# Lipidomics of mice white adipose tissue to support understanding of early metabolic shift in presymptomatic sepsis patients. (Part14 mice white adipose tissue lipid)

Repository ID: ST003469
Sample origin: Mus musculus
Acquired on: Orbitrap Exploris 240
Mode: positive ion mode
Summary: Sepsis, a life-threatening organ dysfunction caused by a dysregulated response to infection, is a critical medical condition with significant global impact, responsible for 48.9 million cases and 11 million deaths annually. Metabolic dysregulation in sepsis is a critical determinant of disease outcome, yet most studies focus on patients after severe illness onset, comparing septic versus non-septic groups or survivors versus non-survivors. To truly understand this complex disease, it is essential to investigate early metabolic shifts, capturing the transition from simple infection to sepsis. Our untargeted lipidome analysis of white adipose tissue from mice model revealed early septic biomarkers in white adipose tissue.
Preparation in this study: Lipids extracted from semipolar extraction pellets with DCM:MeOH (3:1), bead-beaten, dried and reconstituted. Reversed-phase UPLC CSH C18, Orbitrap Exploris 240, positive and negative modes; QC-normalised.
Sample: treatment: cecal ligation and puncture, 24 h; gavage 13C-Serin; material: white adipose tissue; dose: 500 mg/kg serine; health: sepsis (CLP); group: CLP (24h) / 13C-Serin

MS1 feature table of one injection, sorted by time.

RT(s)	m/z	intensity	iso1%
857	313.274	1.2e6	16
857	687.514	9.1e5	53
857	643.605	8.5e5	17
857	1322.315	7.6e5	124
857	1211.110	7.0e5	77
857	681.497	6.6e5	39
857	668.582	5.1e5	67
857	677.486	3.3e5	-
857	755.501	2.7e5	-
857	549.507	2.7e5	-
857	696.464	2.3e5	-
857	558.421	2.0e5	-
857	702.214	1.8e5	-
858	1383.290	8.5e5	101
858	828.691	5.8e5	54
858	750.407	3.8e5	66
858	950.802	3.5e5	53
858	371.240	3.0e5	-
858	1387.288	2.8e5	-
858	850.675	2.0e5	-
858	705.504	1.9e5	-
858	394.353	1.8e5	-
859	1056.275	2.0e6	106
859	1112.340	6.2e5	100
859	710.395	3.5e5	-
859	223.064	2.7e5	-
859	1141.365	2.6e5	-
859	628.551	2.0e5	-
859	922.770	1.9e5	-
859	1156.386	1.8e6	92
859	1142.384	1.5e6	91
859	605.550	1.4e6	48
859	1155.381	1.2e6	-
859	696.648	9.2e5	36
859	778.588	3.6e5	67
859	1328.319	2.5e5	-
859	796.579	2.3e5	-
859	566.570	2.2e5	-
859	639.575	2.0e5	-
859	955.759	2.0e5	-
860	1294.112	2.5e6	89
860	708.650	2.3e6	49
860	682.635	2.2e6	53
860	721.596	1.4e6	53
860	623.561	1.1e6	33
860	716.640	9.3e5	51
860	339.289	8.9e5	-
860	631.566	8.5e5	49
860	649.577	6.7e5	46
860	713.530	5.2e5	44
860	367.321	4.2e5	-
860	699.256	2.6e5	69
860	1284.068	2.5e5	-
860	758.687	2.3e5	-
860	1479.243	2.2e5	-
860	703.503	2.1e5	-
860	730.522	1.8e5	-
861	694.635	2.3e6	49
861	1131.295	1.6e6	85
861	1130.295	1.3e6	-
861	1320.127	1.1e6	90
861	1186.358	6.5e5	113
861	722.665	5.2e5	61
861	739.547	3.6e5	72
861	707.514	3.0e5	-
861	734.532	1.9e5	-
861	744.592	6.0e5	64
861	1282.305	3.5e5	67
861	749.548	2.8e5	-
861	1281.307	2.6e5	-
863	750.661	1.5e6	48
863	699.553	1.3e6	46
863	774.357	4.2e5	39
863	580.603	2.6e5	-
864	715.526	7.5e5	49
864	736.644	6.9e5	47
864	707.704	6.0e5	47
864	772.274	4.5e5	70
864	1478.242	2.6e5	-
865	686.585	8.0e5	46
865	693.687	2.4e5	-
865	695.702	9.1e5	47
865	748.645	6.1e5	52
865	892.245	2.9e5	78
866	720.614	2.5e6	50
866	934.345	2.3e6	90
866	697.574	2.2e6	48
866	622.614	2.0e6	50
866	776.676	1.4e6	49
866	644.596	1.2e6	43
866	713.548	1.0e6	46
866	725.570	1.0e6	51
866	632.633	8.8e5	44
866	705.723	7.4e5	55
866	741.543	7.3e5	48
866	604.603	7.3e5	51
866	812.697	6.9e5	56
866	762.661	6.8e5	48
866	734.666	4.3e5	45
866	720.650	4.2e5	46
866	834.679	4.2e5	52
867	687.533	1.7e6	42
867	1268.260	1.4e6	-
867	1266.261	1.1e6	-
867	606.619	7.5e5	44
867	1206.294	7.3e5	99
867	708.650	6.2e5	50
867	1477.243	2.1e5	-
867	817.715	8.7e5	57
867	679.708	4.3e5	54
867	906.260	4.1e5	-
867	1271.258	4.0e5	55
867	907.260	3.9e5	79
867	1262.355	2.9e5	113
867	628.600	1.9e5	-
868	1410.417	2.3e6	111
868	1057.276	1.6e6	83
868	1056.276	1.4e6	-
868	1409.409	9.5e5	-
868	1369.603	6.8e5	105
868	1390.311	5.8e5	121
868	1369.210	5.5e5	107
868	1368.164	5.1e5	-
868	1368.603	4.7e5	-
868	1395.397	4.7e5	-
868	299.062	3.0e5	-
868	1334.343	2.9e5	111
868	1354.361	2.4e5	134
868	240.096	2.2e5	-
868	359.028	2.0e5	-
869	1369.165	7.0e5	102
869	1386.288	4.6e5	-
869	1389.310	4.1e5	-
869	295.957	3.6e5	-
869	242.121	2.7e5	-
869	1369.666	2.3e5	-
869	718.634	2.2e5	-
869	572.437	2.0e5	-
869	759.226	2.0e5	72
869	514.395	2.2e5	-
870	569.434	1.9e5	-
871	829.716	5.7e5	45
874	1327.322	2.3e5	-
875	906.259	1.9e6	90
875	712.645	1.7e6	49
875	661.538	1.4e6	46
875	677.512	8.1e5	41
875	698.630	7.4e5	48
875	962.323	2.2e5	74
875	659.559	5.5e5	37
876	654.604	5.3e5	53
876	650.645	4.9e5	53
876	1210.295	4.6e5	71
876	203.081	2.5e5	-
877	1230.403	9.3e5	101
877	1216.401	7.5e5	101
877	890.319	6.5e5	81
877	1229.400	5.5e5	-
877	914.780	2.8e5	73
877	680.619	2.8e5	-
877	203.086	2.7e5	-
877	681.622	2.2e5	-
877	1356.320	3.6e5	78
877	614.484	2.2e5	-
877	624.629	2.0e5	-
877	753.560	1.9e5	-
877	777.235	1.8e5	-
878	729.543	2.6e6	50
878	750.661	2.3e6	49
878	736.644	1.9e6	54
879	1206.301	9.3e5	100
879	1204.314	6.7e5	115
879	1262.369	5.5e5	90
879	1260.377	2.8e5	100
879	790.692	1.5e6	50
879	739.585	1.4e6	47
879	755.559	9.4e5	55
879	776.677	6.4e5	58
879	762.660	5.2e5	49
881	1057.276	2.8e5	101
881	706.635	2.2e5	-
881	636.629	1.1e6	53
881	658.612	7.8e5	48
881	288.922	5.5e5	-
881	760.646	5.0e5	54
881	618.619	4.1e5	43
881	1444.211	3.6e5	-
881	816.707	2.4e5	-
881	1446.209	2.0e5	-
881	765.602	2.0e5	-
882	1484.434	1.2e6	113
882	1470.428	1.0e6	130
882	1483.427	4.6e5	-
882	620.634	4.4e5	42
882	1443.165	3.8e5	111
882	1464.330	3.6e5	111
882	1443.639	3.4e5	118
882	709.719	3.2e5	66
882	781.579	3.2e5	56
882	888.765	3.0e5	67
